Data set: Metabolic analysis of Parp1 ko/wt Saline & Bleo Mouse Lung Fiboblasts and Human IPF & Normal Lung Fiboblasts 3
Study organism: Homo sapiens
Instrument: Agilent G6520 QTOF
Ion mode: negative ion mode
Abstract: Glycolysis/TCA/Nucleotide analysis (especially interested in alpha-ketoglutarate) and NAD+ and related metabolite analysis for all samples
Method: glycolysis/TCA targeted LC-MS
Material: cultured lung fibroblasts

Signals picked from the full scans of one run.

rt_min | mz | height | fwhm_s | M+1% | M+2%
16.07 | 136.891 | 7.3e2 | 26 | - | -
16.08 | 409.235 | 2.3e3 | 11 | 26 | -
16.08 | 983.994 | 1.1e3 | 9 | - | -
16.08 | 487.286 | 7.5e2 | 20 | - | -
16.08 | 701.508 | 7.5e2 | 27 | 46 | -
16.10 | 395.254 | 1.0e3 | 12 | - | -
16.13 | 156.988 | 1.0e3 | 8 | - | -
16.13 | 197.052 | 9.5e2 | 4 | - | -
16.15 | 241.216 | 1.6e3 | 35 | - | -
16.15 | 393.241 | 1.2e3 | 14 | - | -
16.17 | 680.102 | 8.1e2 | 20 | - | -
16.18 | 461.943 | 1.1e3 | 32 | - | -
16.18 | 285.100 | 1.0e3 | 78 | - | -
16.18 | 497.165 | 9.5e2 | 13 | - | -
16.18 | 469.077 | 9.5e2 | 25 | - | -
16.18 | 856.981 | 7.9e2 | 16 | - | -
16.22 | 198.087 | 9.1e2 | 11 | - | -
16.22 | 199.074 | 8.9e2 | 7 | - | -
16.22 | 171.099 | 8.3e2 | 5 | - | -
16.22 | 229.092 | 7.9e2 | 25 | - | -
16.23 | 143.104 | 1.0e3 | 55 | - | -
16.23 | 753.035 | 9.2e2 | 22 | - | -
16.23 | 755.989 | 8.3e2 | 40 | - | -
16.23 | 262.088 | 7.9e2 | 13 | - | -
16.25 | 679.103 | 2.1e3 | 21 | - | -
16.25 | 160.007 | 2.0e3 | 18 | - | -
16.25 | 248.078 | 1.9e3 | 16 | 45 | -
16.25 | 350.039 | 1.8e3 | 28 | - | -
16.25 | 1024.140 | 9.3e2 | 16 | 47 | -
16.25 | 155.081 | 9.1e2 | 21 | - | -
16.25 | 982.295 | 8.3e2 | 8 | - | -
16.25 | 153.067 | 8.2e2 | 9 | - | -
16.25 | 185.055 | 7.2e2 | 7 | - | -
16.27 | 228.098 | 2.6e3 | 21 | - | -
16.27 | 238.079 | 1.0e3 | 21 | - | -
16.27 | 310.075 | 9.4e2 | 6 | - | -
16.27 | 181.061 | 7.7e2 | 14 | - | -
16.28 | 288.066 | 2.9e3 | 22 | 26 | -
16.28 | 706.992 | 2.5e3 | 10 | - | -
16.28 | 177.033 | 2.0e3 | 20 | - | -
16.28 | 605.996 | 1.9e3 | 54 | - | -
16.28 | 1002.160 | 1.9e3 | 16 | 49 | 39
16.28 | 116.969 | 1.8e3 | 44 | - | -
16.28 | 691.974 | 1.6e3 | 46 | - | -
16.28 | 210.088 | 1.5e3 | 20 | - | -
16.28 | 964.205 | 1.3e3 | 14 | 40 | -
16.28 | 1018.136 | 1.3e3 | 13 | 36 | 43
16.28 | 1176.233 | 1.3e3 | 8 | - | -
16.28 | 857.975 | 1.2e3 | 110 | - | -
16.28 | 223.018 | 1.1e3 | 8 | - | -
16.28 | 940.004 | 8.9e2 | 11 | - | -
16.28 | 581.953 | 8.7e2 | 32 | - | -
16.28 | 729.005 | 8.2e2 | 19 | - | -
16.30 | 254.077 | 3.1e3 | 17 | - | -
16.30 | 689.069 | 2.1e3 | 18 | 38 | 40
16.30 | 388.011 | 1.9e3 | 27 | - | -
16.30 | 197.057 | 1.9e3 | 12 | - | -
16.30 | 260.089 | 1.9e3 | 7 | - | -
16.30 | 983.998 | 1.2e3 | 6 | - | -
16.30 | 986.188 | 1.2e3 | 14 | - | -
16.30 | 769.008 | 1.0e3 | 13 | - | -
16.30 | 638.137 | 9.4e2 | 14 | - | -
16.30 | 419.962 | 9.3e2 | 16 | - | -
16.30 | 127.051 | 8.4e2 | 16 | - | -
16.30 | 310.070 | 7.6e2 | 16 | - | -
16.32 | 711.051 | 2.2e3 | 19 | 30 | 31
16.32 | 366.019 | 2.2e3 | 25 | - | -
16.32 | 260.087 | 2.1e3 | 22 | - | -
16.32 | 145.059 | 1.0e3 | 18 | - | -
16.32 | 179.045 | 9.5e2 | 19 | - | -
16.33 | 445.967 | 7.3e2 | 29 | - | -
16.35 | 380.008 | 7.5e2 | 13 | - | -
16.37 | 242.079 | 1.3e3 | 37 | - | -
16.37 | 284.266 | 1.2e3 | 88 | - | -
16.37 | 354.053 | 8.7e2 | 10 | - | -
16.38 | 403.986 | 2.6e3 | 33 | - | -
16.40 | 197.053 | 1.1e3 | 6 | - | -
16.40 | 419.959 | 8.9e2 | 11 | - | -
16.42 | 261.056 | 1.3e3 | 15 | - | -
16.42 | 459.949 | 1.1e3 | 29 | - | -
16.42 | 477.920 | 7.8e2 | 20 | - | -
16.43 | 417.964 | 1.8e3 | 27 | - | -
16.43 | 318.076 | 1.5e3 | 33 | - | -
16.45 | 984.007 | 1.3e3 | 22 | - | -
16.45 | 121.032 | 7.6e2 | 57 | - | -
16.47 | 755.981 | 9.9e2 | 8 | - | -
16.47 | 193.051 | 7.8e2 | 8 | - | -
16.48 | 193.055 | 8.0e2 | 36 | - | -
16.48 | 475.924 | 7.6e2 | 21 | - | -
16.55 | 249.031 | 2.2e3 | 15 | - | -
16.55 | 472.241 | 9.5e2 | 17 | - | -
16.55 | 136.934 | 7.3e2 | 15 | - | -
16.58 | 132.934 | 8.2e2 | 7 | - | -
16.58 | 385.222 | 7.2e2 | 6 | - | -
16.60 | 152.938 | 1.2e3 | 44 | - | -
16.60 | 487.283 | 8.4e2 | 26 | - | -
16.62 | 309.100 | 2.0e3 | 5 | - | -
16.62 | 208.934 | 1.7e3 | 22 | - | -
16.62 | 210.926 | 9.5e2 | 14 | - | -
16.62 | 470.253 | 7.4e2 | 24 | - | -
